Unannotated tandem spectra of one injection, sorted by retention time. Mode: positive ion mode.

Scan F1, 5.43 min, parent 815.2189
737.505, 35%
418.987, 13%
415.028, 20%
359.016, 32%
357.056, 15%
356.059, 31%
355.058, 100%
300.047, 20%
299.045, 75%
284.992, 31%
239.073, 57%
225.020, 22%
167.025, 35%
149.012, 15%

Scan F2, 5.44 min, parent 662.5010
662.503, 14%
607.391, 2%
552.325, 2%
551.328, 5%
543.380, 1%
496.264, 2%
495.261, 8%
439.197, 3%
137.029, 7%
136.027, 100%
118.997, 1%

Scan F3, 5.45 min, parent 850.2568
848.657, 12%
847.651, 21%
429.082, 20%
373.075, 11%
371.090, 26%
360.017, 13%
359.016, 43%
357.056, 20%
356.059, 33%
355.057, 100%
300.046, 13%
299.045, 45%
284.994, 24%
223.040, 26%

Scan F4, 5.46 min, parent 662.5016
662.502, 15%
608.390, 1%
607.389, 2%
552.328, 2%
551.324, 6%
496.264, 3%
495.261, 10%
440.201, 1%
439.195, 3%
383.133, 1%
137.029, 7%
136.027, 100%

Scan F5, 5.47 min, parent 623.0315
623.033, 100%
558.013, 29%
541.006, 11%
540.003, 85%
477.983, 31%
475.987, 20%
455.979, 17%
415.964, 12%
413.971, 10%
393.961, 16%
353.944, 4%
351.950, 6%
331.940, 11%
289.925, 4%

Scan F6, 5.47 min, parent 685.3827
683.540, 1%
683.408, 4%
608.432, 2%
607.431, 7%
606.430, 31%
605.424, 100%
561.390, 1%
446.339, 1%
385.165, 3%
173.124, 2%
139.039, 2%
137.023, 1%
124.049, 3%
123.005, 1%

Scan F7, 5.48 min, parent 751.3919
751.394, 100%
749.550, 2%
749.389, 4%
748.373, 2%
651.458, 4%
649.454, 2%
632.442, 2%
523.362, 2%
386.171, 4%
385.165, 7%
139.041, 3%
132.029, 3%
104.066, 2%
90.897, 1%

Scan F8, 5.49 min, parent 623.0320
623.032, 100%
558.014, 32%
541.004, 13%
540.003, 98%
477.983, 37%
475.987, 21%
455.981, 16%
415.965, 13%
413.967, 14%
393.961, 21%
351.947, 8%
331.939, 8%
329.945, 5%
289.926, 7%

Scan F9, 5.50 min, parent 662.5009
662.502, 15%
608.396, 3%
607.390, 12%
552.328, 7%
551.327, 25%
543.386, 3%
496.267, 9%
495.262, 40%
440.202, 3%
439.196, 11%
383.130, 4%
177.084, 2%
137.027, 9%
136.026, 100%

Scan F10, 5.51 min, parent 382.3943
382.395, 100%
380.382, 2%
303.207, 2%
237.089, 2%
228.244, 2%
214.192, 12%
200.213, 8%
196.177, 2%
186.156, 5%
177.063, 2%
160.920, 1%
142.904, 30%
123.001, 2%
121.028, 2%

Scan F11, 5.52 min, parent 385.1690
385.168, 100%
383.400, 25%
383.174, 53%
382.393, 42%
303.213, 5%
255.098, 3%
214.195, 7%
200.211, 4%
186.160, 4%
149.100, 3%
142.905, 38%
127.040, 4%
123.006, 4%
111.006, 5%

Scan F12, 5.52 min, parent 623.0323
623.033, 100%
558.015, 31%
541.007, 10%
540.003, 99%
477.983, 38%
475.989, 18%
457.979, 6%
455.979, 15%
415.964, 12%
413.967, 12%
393.961, 21%
351.948, 6%
331.941, 12%
289.926, 5%

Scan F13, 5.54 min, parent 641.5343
641.533, 100%
639.503, 2%
639.378, 5%
562.400, 9%
561.395, 31%
385.167, 3%
383.175, 6%
307.138, 1%
281.113, 2%
237.096, 2%
151.113, 2%
137.058, 1%
137.022, 3%
123.004, 3%

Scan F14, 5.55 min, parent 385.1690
385.168, 100%
383.175, 63%
382.394, 4%
197.053, 3%
179.077, 4%
160.916, 3%
142.905, 47%
139.040, 3%
124.052, 4%
123.076, 2%
123.044, 4%
123.007, 3%
119.047, 3%
98.940, 4%

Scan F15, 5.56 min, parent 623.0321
623.033, 100%
558.014, 33%
541.006, 13%
540.003, 97%
477.983, 35%
475.987, 18%
457.977, 6%
455.981, 16%
415.964, 12%
413.969, 13%
393.960, 19%
351.946, 9%
331.939, 10%
289.927, 5%

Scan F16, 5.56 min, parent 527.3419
527.341, 100%
525.502, 2%
525.446, 6%
525.290, 9%
457.249, 6%
456.254, 12%
455.245, 3%
415.212, 4%
270.218, 2%
177.097, 5%
163.117, 2%
161.061, 2%
124.053, 5%
98.999, 2%

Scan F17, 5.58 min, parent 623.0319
623.032, 100%
558.014, 29%
541.005, 9%
540.002, 98%
477.983, 32%
475.989, 19%
457.975, 6%
455.980, 19%
415.964, 13%
413.967, 13%
393.961, 19%
373.954, 5%
351.947, 6%
331.940, 12%

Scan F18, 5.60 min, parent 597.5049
597.506, 100%
595.491, 1%
595.340, 6%
518.378, 1%
517.366, 3%
385.168, 2%
363.163, 1%
279.103, 1%
251.106, 1%
239.129, 1%
125.054, 2%
124.050, 21%
123.081, 1%
122.059, 3%

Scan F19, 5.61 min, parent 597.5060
597.505, 100%
595.343, 3%
518.372, 1%
517.373, 2%
429.309, 1%
363.162, 1%
341.146, 1%
325.146, 1%
281.120, 1%
181.057, 1%
125.054, 1%
124.050, 24%
123.080, 1%
122.060, 4%

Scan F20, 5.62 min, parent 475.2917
475.285, 4%
473.345, 6%
420.232, 2%
419.226, 5%
365.167, 3%
364.165, 19%
363.161, 89%
309.106, 2%
308.096, 16%
307.094, 96%
269.037, 5%
252.030, 10%
251.027, 100%
147.083, 4%

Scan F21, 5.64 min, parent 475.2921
473.341, 5%
419.224, 4%
365.172, 2%
364.163, 14%
363.162, 61%
308.097, 11%
307.094, 86%
269.040, 2%
252.030, 14%
251.027, 100%
174.985, 2%
147.085, 2%
137.021, 2%
124.048, 2%

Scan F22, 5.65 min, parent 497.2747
497.274, 100%
495.433, 6%
495.288, 3%
495.250, 4%
441.210, 27%
413.208, 3%
365.168, 4%
255.097, 3%
235.109, 4%
209.057, 6%
195.075, 4%
193.059, 3%
181.053, 4%
124.051, 4%

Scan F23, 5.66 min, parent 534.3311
531.384, 2%
497.274, 11%
475.291, 4%
441.207, 2%
420.229, 5%
419.227, 23%
365.165, 3%
364.163, 24%
363.160, 100%
325.106, 2%
308.097, 7%
307.094, 57%
252.029, 4%
251.027, 21%

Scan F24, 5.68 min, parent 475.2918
473.340, 4%
419.227, 4%
365.165, 2%
364.163, 15%
363.161, 73%
325.106, 3%
309.098, 2%
308.097, 17%
307.094, 90%
269.038, 2%
252.029, 12%
251.027, 100%
174.984, 2%
147.084, 2%

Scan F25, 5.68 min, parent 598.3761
596.352, 2%
595.348, 7%
419.225, 2%
363.161, 6%
307.095, 4%
237.089, 2%
235.110, 2%
195.070, 2%
165.059, 2%
125.054, 7%
124.050, 100%
123.061, 5%
123.006, 2%
122.058, 23%

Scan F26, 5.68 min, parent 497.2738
497.273, 100%
495.430, 8%
495.317, 4%
495.226, 6%
442.218, 6%
441.208, 27%
309.107, 4%
293.119, 4%
251.104, 5%
237.086, 8%
223.070, 4%
209.054, 4%
181.054, 8%
123.004, 7%

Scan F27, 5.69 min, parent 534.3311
497.276, 12%
475.289, 4%
441.209, 2%
420.229, 6%
419.226, 21%
365.164, 3%
364.165, 20%
363.160, 100%
325.103, 2%
308.097, 10%
307.094, 57%
282.261, 2%
251.025, 23%
123.004, 2%

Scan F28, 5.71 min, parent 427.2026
427.203, 100%
386.171, 1%
385.169, 6%
347.242, 5%
339.137, 1%
267.099, 1%
237.087, 2%
181.055, 2%
177.057, 1%
160.917, 1%
142.904, 22%
123.006, 1%
109.024, 1%
102.086, 1%

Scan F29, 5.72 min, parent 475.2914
473.339, 8%
419.224, 3%
365.167, 3%
364.163, 15%
363.160, 68%
348.122, 3%
325.258, 5%
309.097, 3%
308.097, 15%
307.094, 83%
269.037, 3%
252.029, 14%
251.027, 100%
147.084, 3%

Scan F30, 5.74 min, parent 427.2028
427.202, 100%
425.443, 1%
385.169, 2%
348.246, 2%
347.242, 5%
255.104, 1%
237.087, 1%
195.072, 1%
160.917, 2%
144.903, 1%
142.905, 21%
124.048, 1%
123.044, 1%
123.004, 2%

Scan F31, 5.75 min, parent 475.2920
473.339, 10%
419.227, 6%
365.161, 3%
364.164, 12%
363.161, 78%
325.108, 4%
308.097, 16%
307.094, 94%
252.029, 16%
251.027, 100%
173.048, 4%
147.085, 4%
124.050, 4%
91.009, 3%

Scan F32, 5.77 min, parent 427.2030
427.202, 100%
385.171, 3%
347.240, 5%
255.100, 1%
237.089, 1%
223.073, 1%
209.054, 1%
193.060, 1%
183.037, 2%
181.054, 1%
160.918, 1%
144.900, 2%
142.904, 29%
109.060, 1%

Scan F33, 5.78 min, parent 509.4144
509.414, 100%
507.292, 6%
428.200, 2%
427.202, 13%
369.286, 4%
335.166, 1%
325.257, 3%
310.262, 3%
271.171, 2%
253.157, 10%
237.089, 2%
235.105, 2%
123.007, 2%
97.058, 2%

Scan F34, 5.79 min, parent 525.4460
525.445, 100%
523.596, 16%
523.427, 36%
523.282, 15%
522.594, 29%
493.274, 5%
369.289, 5%
351.173, 5%
325.258, 37%
237.088, 6%
197.049, 5%
195.075, 7%
123.004, 10%
95.043, 8%

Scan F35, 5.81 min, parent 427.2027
427.202, 100%
425.208, 3%
386.169, 2%
385.170, 6%
347.241, 4%
235.111, 2%
205.065, 2%
193.057, 3%
179.037, 2%
177.060, 2%
165.020, 2%
142.905, 20%
123.041, 2%
123.003, 4%

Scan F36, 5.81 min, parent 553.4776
553.477, 100%
551.631, 8%
551.487, 2%
551.314, 8%
550.627, 12%
550.479, 3%
471.231, 14%
369.283, 5%
363.160, 4%
307.097, 4%
267.101, 2%
223.075, 3%
209.055, 3%
197.052, 3%

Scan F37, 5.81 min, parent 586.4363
584.491, 8%
583.490, 6%
558.027, 7%
530.373, 32%
476.313, 8%
475.309, 23%
474.308, 100%
419.245, 12%
418.239, 33%
362.172, 10%
255.098, 8%
237.087, 6%
209.055, 8%
123.004, 9%

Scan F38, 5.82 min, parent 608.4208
608.421, 100%
606.322, 11%
605.419, 17%
449.249, 8%
369.289, 11%
323.129, 10%
277.122, 11%
251.106, 9%
237.087, 10%
211.070, 9%
197.051, 8%
158.120, 9%
139.038, 8%
132.102, 12%

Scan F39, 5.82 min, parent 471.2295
471.230, 100%
469.308, 3%
469.222, 1%
392.270, 1%
391.269, 4%
363.161, 1%
307.094, 3%
295.134, 1%
251.026, 3%
237.084, 1%
181.052, 1%
173.050, 1%
160.916, 1%
142.905, 11%

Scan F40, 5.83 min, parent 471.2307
471.231, 100%
469.306, 2%
392.271, 1%
391.270, 4%
367.273, 1%
363.157, 2%
351.271, 1%
347.238, 1%
307.095, 2%
251.027, 3%
160.919, 1%
142.904, 17%
124.049, 1%
123.043, 1%

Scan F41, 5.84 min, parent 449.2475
447.276, 2%
447.226, 1%
379.306, 3%
378.306, 8%
371.296, 4%
370.290, 24%
369.287, 100%
209.053, 1%

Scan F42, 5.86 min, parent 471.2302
471.231, 100%
469.313, 3%
392.270, 1%
391.271, 5%
363.161, 2%
351.282, 1%
347.237, 1%
307.095, 3%
251.026, 3%
235.106, 1%
209.056, 1%
144.901, 1%
142.904, 17%
123.005, 1%

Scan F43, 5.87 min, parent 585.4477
585.448, 100%
583.490, 27%
583.426, 2%
583.319, 3%
582.472, 3%
582.296, 2%
413.314, 3%
251.107, 2%
237.088, 3%
223.071, 3%
181.056, 2%
179.039, 3%
141.058, 3%
123.005, 3%

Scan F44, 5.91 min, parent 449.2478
447.335, 4%
447.274, 6%
391.232, 5%
371.289, 4%
370.290, 17%
369.286, 100%
277.124, 4%
237.086, 3%
235.112, 5%
209.055, 5%
193.057, 3%
123.003, 7%
111.044, 5%
109.061, 3%

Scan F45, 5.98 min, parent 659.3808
659.379, 100%
573.328, 10%
572.327, 15%
571.325, 30%
551.327, 31%
501.372, 10%
495.263, 39%
483.268, 14%
458.346, 10%
457.343, 53%
439.200, 8%
383.129, 8%
123.004, 10%
122.058, 14%

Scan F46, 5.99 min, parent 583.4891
583.490, 100%
581.475, 2%
581.367, 1%
581.290, 1%
503.377, 2%
502.374, 11%
501.372, 36%
458.347, 1%
457.342, 1%

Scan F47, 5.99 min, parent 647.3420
647.342, 100%
645.498, 1%
644.487, 1%
567.382, 1%
560.291, 1%
559.294, 1%
528.390, 1%
527.389, 4%
457.340, 1%
341.142, 1%
197.057, 1%
193.057, 1%
173.049, 1%
137.022, 1%

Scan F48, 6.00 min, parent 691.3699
691.369, 100%
689.514, 1%
605.313, 1%
604.317, 1%
603.315, 2%
589.428, 1%
572.412, 1%
571.416, 2%
501.377, 1%
223.073, 1%

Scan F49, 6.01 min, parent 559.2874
559.286, 100%
557.439, 2%
519.265, 4%
518.264, 13%
479.316, 2%
440.334, 4%
439.326, 7%
293.156, 2%
237.091, 2%
195.075, 2%
142.903, 3%
137.060, 2%
123.043, 2%
123.004, 4%

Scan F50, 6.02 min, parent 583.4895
583.490, 100%
581.474, 1%
503.379, 1%
502.375, 4%
501.372, 13%

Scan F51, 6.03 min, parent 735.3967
735.397, 100%
648.352, 1%
647.342, 1%
635.462, 1%
633.458, 1%
615.442, 2%
472.354, 1%

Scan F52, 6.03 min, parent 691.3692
691.369, 100%
689.523, 1%
688.467, 1%
603.315, 1%
572.421, 1%
571.417, 3%
123.003, 1%

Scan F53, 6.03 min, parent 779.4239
779.424, 100%
777.581, 1%
777.437, 1%
695.524, 1%
691.370, 1%
679.490, 1%
678.482, 1%
677.483, 1%
659.471, 2%
603.493, 1%

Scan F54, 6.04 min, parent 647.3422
647.342, 100%
645.475, 1%
644.565, 1%
559.282, 1%
528.398, 1%
527.389, 4%
501.379, 1%
329.146, 1%
255.102, 1%
195.072, 1%
193.057, 1%
173.045, 1%
137.021, 1%
123.005, 1%

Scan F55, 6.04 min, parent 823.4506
823.451, 100%
736.386, 1%
735.398, 2%
724.532, 1%
723.525, 2%
722.512, 2%
721.505, 1%
703.504, 1%
202.153, 1%

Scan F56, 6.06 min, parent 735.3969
735.398, 100%
647.338, 1%
635.458, 1%
634.460, 1%
633.459, 1%
616.451, 1%
615.443, 2%
498.375, 1%

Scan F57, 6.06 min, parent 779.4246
779.425, 100%
777.574, 1%
692.375, 1%
691.370, 2%
679.488, 2%
678.486, 1%
677.485, 1%
660.484, 1%
659.466, 2%
122.059, 2%

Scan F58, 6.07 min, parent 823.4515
823.452, 100%
821.604, 1%
736.396, 1%
735.394, 3%
724.515, 1%
723.515, 2%
722.511, 3%
721.504, 1%
703.500, 1%
165.080, 1%
158.123, 1%

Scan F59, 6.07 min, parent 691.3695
691.370, 100%
689.520, 2%
689.368, 1%
688.450, 1%
603.318, 1%
572.417, 1%
571.417, 3%
518.267, 1%
357.137, 1%
345.139, 1%
329.144, 2%
197.051, 1%
123.004, 2%
89.016, 1%

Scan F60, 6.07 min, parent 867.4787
867.478, 100%
865.648, 1%
781.431, 1%
780.426, 3%
779.421, 3%
767.544, 2%
766.534, 2%
765.529, 1%
519.265, 1%
329.150, 1%
325.144, 1%
197.051, 1%
195.074, 1%
193.057, 1%

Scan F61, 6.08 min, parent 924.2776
445.114, 13%
430.081, 13%
429.081, 33%
373.078, 11%
372.092, 14%
371.091, 42%
360.017, 13%
359.017, 43%
357.056, 18%
356.059, 32%
355.058, 100%
299.046, 40%
284.992, 19%
223.040, 19%

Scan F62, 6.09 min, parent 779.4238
779.424, 100%
777.564, 1%
695.534, 1%
691.370, 1%
679.497, 1%
678.490, 1%
677.481, 2%
659.477, 1%
465.234, 1%
311.133, 1%
293.117, 1%
239.104, 1%
122.061, 2%
118.083, 1%

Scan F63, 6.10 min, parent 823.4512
823.453, 100%
821.595, 1%
737.406, 1%
736.396, 1%
735.401, 3%
723.518, 2%
722.509, 2%
507.246, 1%
397.181, 1%
311.130, 1%
263.111, 1%
209.055, 1%
165.089, 1%
125.061, 1%

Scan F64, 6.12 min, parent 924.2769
430.081, 11%
429.081, 34%
373.076, 10%
372.091, 11%
371.091, 37%
360.017, 16%
359.016, 41%
357.056, 17%
356.059, 31%
355.057, 100%
299.046, 43%
284.993, 14%
223.040, 19%
167.025, 10%

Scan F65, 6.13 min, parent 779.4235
779.425, 100%
777.562, 3%
777.411, 2%
776.603, 1%
695.522, 3%
691.354, 2%
607.406, 1%
395.195, 1%
379.161, 1%
295.134, 1%
237.089, 2%
211.070, 2%
123.004, 1%
122.060, 3%

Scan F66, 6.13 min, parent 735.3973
735.399, 100%
733.638, 1%
733.552, 2%
733.460, 2%
474.368, 2%
472.360, 6%
411.205, 2%
337.147, 1%
237.087, 3%
236.125, 3%
197.050, 3%
195.073, 2%
173.049, 5%
154.027, 1%

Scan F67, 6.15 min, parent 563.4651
293.158, 4%
291.141, 2%
265.161, 3%
255.102, 2%
238.094, 10%
237.090, 58%
219.077, 4%
210.096, 11%
209.092, 100%
191.081, 7%
181.096, 2%
181.022, 5%
153.023, 8%
111.005, 3%

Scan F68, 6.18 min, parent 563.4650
561.400, 2%
293.158, 3%
282.263, 2%
238.094, 7%
237.090, 55%
219.078, 6%
210.096, 12%
209.093, 100%
191.079, 7%
181.094, 2%
181.021, 5%
163.080, 2%
153.023, 9%
111.004, 4%

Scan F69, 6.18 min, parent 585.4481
585.448, 100%
583.489, 10%
530.392, 1%
529.381, 8%
502.382, 1%
282.260, 1%
251.069, 2%
237.089, 2%
223.073, 2%
197.052, 3%
195.068, 2%
181.056, 2%
179.077, 3%
123.004, 3%

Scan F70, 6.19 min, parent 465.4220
465.421, 100%
463.295, 4%
463.266, 3%
463.215, 3%
298.326, 2%
293.155, 2%
242.258, 2%
237.088, 4%
223.068, 3%
222.098, 2%
195.075, 2%
137.025, 2%
123.004, 3%
95.042, 2%

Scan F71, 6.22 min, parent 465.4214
465.421, 100%
463.494, 3%
463.295, 5%
463.260, 4%
462.287, 2%
407.232, 3%
295.133, 3%
279.102, 2%
251.106, 3%
237.087, 3%
221.091, 3%
214.228, 4%
193.052, 6%
124.051, 3%

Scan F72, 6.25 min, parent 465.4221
465.420, 100%
463.300, 16%
463.260, 13%
463.214, 8%
405.226, 7%
321.193, 7%
298.330, 9%
277.120, 8%
267.099, 7%
221.091, 8%
195.072, 7%
193.058, 8%
179.038, 12%
123.005, 15%

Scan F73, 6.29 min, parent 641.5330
641.534, 100%
639.518, 11%
639.371, 4%
560.422, 1%
559.417, 7%
341.144, 1%
329.141, 1%
325.148, 1%
323.135, 1%
295.134, 1%
209.055, 1%
195.071, 1%
181.055, 1%
123.004, 1%

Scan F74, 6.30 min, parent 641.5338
641.533, 100%
639.513, 3%
639.373, 2%
560.420, 1%
559.417, 3%
195.073, 1%
123.005, 1%

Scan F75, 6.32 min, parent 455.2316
455.234, 100%
375.279, 5%
371.158, 5%
307.135, 5%
267.103, 13%
265.089, 5%
237.093, 5%
209.057, 6%
207.075, 8%
197.052, 6%
195.067, 7%
181.059, 9%
142.905, 19%
123.004, 12%

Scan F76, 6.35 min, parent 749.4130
749.413, 100%
747.558, 3%
481.238, 2%
403.182, 2%
399.190, 3%
387.234, 3%
385.171, 3%
377.143, 2%
369.179, 2%
237.092, 4%
223.069, 2%
209.053, 3%
197.051, 3%
88.067, 12%

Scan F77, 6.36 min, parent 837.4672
837.464, 100%
750.410, 2%
749.411, 2%
736.534, 3%
559.285, 2%
465.231, 2%
422.204, 2%
369.176, 2%
353.178, 2%
314.111, 2%
269.114, 2%
237.086, 3%
173.049, 9%
123.004, 3%

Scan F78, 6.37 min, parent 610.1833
419.985, 11%
418.988, 28%
357.055, 31%
356.058, 39%
355.057, 100%
303.003, 12%
301.047, 11%
300.047, 16%
299.045, 59%
284.992, 63%
240.075, 14%
239.073, 63%
167.025, 39%
149.012, 14%

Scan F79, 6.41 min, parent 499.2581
499.264, 100%
497.273, 17%
441.210, 4%
251.070, 4%
237.089, 4%
235.107, 4%
221.095, 4%
209.053, 5%
195.073, 4%
181.055, 10%
179.040, 6%
142.904, 23%
124.050, 4%
123.004, 11%

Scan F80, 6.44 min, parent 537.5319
497.275, 10%
397.318, 4%
363.157, 6%
310.296, 3%
307.094, 2%
300.292, 4%
299.289, 19%
283.265, 21%
282.261, 100%
281.277, 14%
237.086, 3%
209.051, 3%
181.056, 2%
123.004, 2%

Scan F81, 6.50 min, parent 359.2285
359.229, 100%
357.246, 10%
318.915, 4%
209.050, 9%
137.025, 4%
123.040, 4%

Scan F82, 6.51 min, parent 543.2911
543.292, 100%
540.440, 4%
423.339, 5%
295.131, 6%
292.175, 20%
275.168, 9%
274.162, 61%
255.103, 5%
237.092, 4%
209.052, 5%
181.052, 4%
142.904, 6%
137.022, 6%
123.006, 6%

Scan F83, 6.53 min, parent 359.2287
359.229, 100%
357.244, 3%
357.135, 6%
173.049, 4%
131.034, 6%

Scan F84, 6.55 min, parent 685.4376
685.438, 100%

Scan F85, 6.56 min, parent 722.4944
686.440, 22%
685.438, 100%
665.463, 3%
664.457, 13%
663.455, 27%
609.397, 4%
608.394, 17%
607.391, 42%
553.333, 3%
552.329, 17%
551.326, 47%
496.265, 12%
495.261, 40%
439.196, 7%

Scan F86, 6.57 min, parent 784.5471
664.461, 5%
663.454, 10%
608.393, 6%
607.390, 14%
552.329, 6%
551.326, 16%
496.265, 2%
495.262, 13%
439.196, 1%
125.053, 2%
124.050, 35%
123.062, 10%
122.059, 100%
118.084, 2%

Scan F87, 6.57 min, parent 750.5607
664.458, 7%
663.453, 13%
609.398, 5%
608.388, 11%
607.391, 21%
552.328, 6%
551.324, 28%
497.270, 4%
496.262, 5%
495.262, 25%
439.201, 6%
90.046, 5%
88.068, 100%
86.053, 11%

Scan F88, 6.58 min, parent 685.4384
685.438, 100%

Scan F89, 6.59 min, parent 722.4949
686.442, 21%
685.439, 100%
665.465, 2%
664.459, 10%
663.456, 22%
609.399, 4%
608.394, 18%
607.391, 39%
553.333, 3%
552.330, 18%
551.327, 46%
496.265, 13%
495.262, 39%
439.197, 7%

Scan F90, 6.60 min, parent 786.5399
664.460, 5%
663.454, 12%
608.399, 7%
607.391, 18%
552.331, 6%
551.327, 19%
496.266, 5%
495.262, 12%
439.201, 3%
127.086, 2%
125.053, 3%
124.050, 50%
123.062, 10%
122.059, 100%

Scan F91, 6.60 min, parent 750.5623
663.451, 12%
608.394, 13%
607.396, 38%
552.334, 13%
551.330, 32%
496.263, 7%
495.263, 24%
88.069, 100%
86.051, 5%

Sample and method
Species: Pseudo-nitzschia multistriata
Acquired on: impact HD
Material: culture supernatant (exometabolome)
Extract: methanol; C18 solid phase extraction
Project: Pseudo-nitzschia multistriata
